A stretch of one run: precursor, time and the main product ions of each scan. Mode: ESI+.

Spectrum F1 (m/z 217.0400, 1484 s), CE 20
strong (>30%): 98.9753 116.9867

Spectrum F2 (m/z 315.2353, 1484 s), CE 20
strong (>30%): 315.2311

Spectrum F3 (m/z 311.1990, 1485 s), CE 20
strong (>30%): 311.1991

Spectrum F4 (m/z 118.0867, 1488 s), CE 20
strong (>30%): 72.0801 118.0862

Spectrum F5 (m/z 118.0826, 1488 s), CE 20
strong (>30%): 118.0861

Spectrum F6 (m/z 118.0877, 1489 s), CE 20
strong (>30%): 72.0812 118.0854

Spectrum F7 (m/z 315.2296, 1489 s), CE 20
strong (>30%): 315.2307

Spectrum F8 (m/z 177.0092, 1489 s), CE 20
strong (>30%): 118.0863

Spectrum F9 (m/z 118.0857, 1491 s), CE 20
strong (>30%): 118.0862

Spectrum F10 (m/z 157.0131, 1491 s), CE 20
strong (>30%): 98.9753

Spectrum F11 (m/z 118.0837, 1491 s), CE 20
strong (>30%): 118.0860

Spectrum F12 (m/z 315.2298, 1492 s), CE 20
strong (>30%): 315.2310

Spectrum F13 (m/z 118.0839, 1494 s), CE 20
strong (>30%): 118.0862

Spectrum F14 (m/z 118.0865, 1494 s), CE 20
strong (>30%): 118.0855

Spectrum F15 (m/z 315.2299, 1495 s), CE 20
strong (>30%): 315.2305

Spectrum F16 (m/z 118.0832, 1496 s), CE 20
strong (>30%): 118.0861

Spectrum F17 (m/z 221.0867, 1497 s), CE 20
strong (>30%): 98.9747

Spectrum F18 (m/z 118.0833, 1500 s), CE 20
strong (>30%): 118.0858

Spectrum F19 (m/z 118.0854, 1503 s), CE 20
strong (>30%): 118.0860

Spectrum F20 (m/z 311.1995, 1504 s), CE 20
strong (>30%): 311.1990

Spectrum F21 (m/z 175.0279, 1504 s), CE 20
strong (>30%): 118.0866

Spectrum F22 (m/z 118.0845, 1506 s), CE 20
strong (>30%): 72.0811 118.0860

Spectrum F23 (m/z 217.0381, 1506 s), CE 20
strong (>30%): 98.9749

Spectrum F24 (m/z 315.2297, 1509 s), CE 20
strong (>30%): 315.2319

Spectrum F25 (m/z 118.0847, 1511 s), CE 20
strong (>30%): 118.0860

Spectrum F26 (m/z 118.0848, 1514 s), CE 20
strong (>30%): 118.0862

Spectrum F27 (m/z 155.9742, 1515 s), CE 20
strong (>30%): 98.9750

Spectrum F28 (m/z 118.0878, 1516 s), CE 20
strong (>30%): 72.0806 118.0860

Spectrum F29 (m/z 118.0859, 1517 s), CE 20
strong (>30%): 118.0865

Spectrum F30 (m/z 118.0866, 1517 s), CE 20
strong (>30%): 118.0864

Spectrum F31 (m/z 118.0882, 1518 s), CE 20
strong (>30%): 118.0863

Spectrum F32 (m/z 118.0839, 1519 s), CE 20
strong (>30%): 118.0867

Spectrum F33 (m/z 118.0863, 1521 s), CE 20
strong (>30%): 118.0866

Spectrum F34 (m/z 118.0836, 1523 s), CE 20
strong (>30%): 118.0862

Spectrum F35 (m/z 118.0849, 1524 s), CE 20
strong (>30%): 118.0862

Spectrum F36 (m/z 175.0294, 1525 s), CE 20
strong (>30%): 118.0870

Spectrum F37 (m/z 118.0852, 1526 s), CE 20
strong (>30%): 118.0874

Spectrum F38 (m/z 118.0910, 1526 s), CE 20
strong (>30%): 118.0861

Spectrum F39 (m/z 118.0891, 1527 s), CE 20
strong (>30%): 118.0857

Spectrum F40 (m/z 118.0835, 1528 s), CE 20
strong (>30%): 118.0862

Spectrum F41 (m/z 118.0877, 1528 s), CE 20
strong (>30%): 118.0865

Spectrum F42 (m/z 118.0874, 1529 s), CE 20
strong (>30%): 118.0866

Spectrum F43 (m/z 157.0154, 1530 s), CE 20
strong (>30%): 98.9759

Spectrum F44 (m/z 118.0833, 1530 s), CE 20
strong (>30%): 118.0857

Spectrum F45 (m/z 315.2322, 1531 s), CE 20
strong (>30%): 315.2340

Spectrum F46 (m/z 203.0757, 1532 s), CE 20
strong (>30%): 101.0076

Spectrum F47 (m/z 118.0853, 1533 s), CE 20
strong (>30%): 118.0862

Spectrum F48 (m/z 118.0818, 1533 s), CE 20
strong (>30%): 118.0859

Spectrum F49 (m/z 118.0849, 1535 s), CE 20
strong (>30%): 118.0859

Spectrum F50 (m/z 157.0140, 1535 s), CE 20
strong (>30%): 98.9751

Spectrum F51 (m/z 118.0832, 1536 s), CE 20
strong (>30%): 118.0862

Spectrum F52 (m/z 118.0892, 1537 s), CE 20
strong (>30%): 118.0855

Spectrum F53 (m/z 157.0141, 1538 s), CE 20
strong (>30%): 98.9756

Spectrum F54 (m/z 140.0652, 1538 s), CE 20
strong (>30%): 83.0212

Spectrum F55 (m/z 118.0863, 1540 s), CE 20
strong (>30%): 118.0868

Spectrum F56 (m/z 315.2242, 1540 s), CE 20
strong (>30%): 315.2306

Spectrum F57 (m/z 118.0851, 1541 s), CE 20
strong (>30%): 118.0862

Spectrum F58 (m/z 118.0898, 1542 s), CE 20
strong (>30%): 118.0858

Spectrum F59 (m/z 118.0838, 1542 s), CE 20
strong (>30%): 118.0858

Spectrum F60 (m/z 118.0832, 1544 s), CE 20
strong (>30%): 118.0875

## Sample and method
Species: Homo sapiens
Instrument: Bruker Impact II QqTOF
Method: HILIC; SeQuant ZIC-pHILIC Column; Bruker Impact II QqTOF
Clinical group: compensated NAFLD-related cirrhosis
Material: serum
Run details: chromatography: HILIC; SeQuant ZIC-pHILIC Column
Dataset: Cirrhosis-related metabolomics study
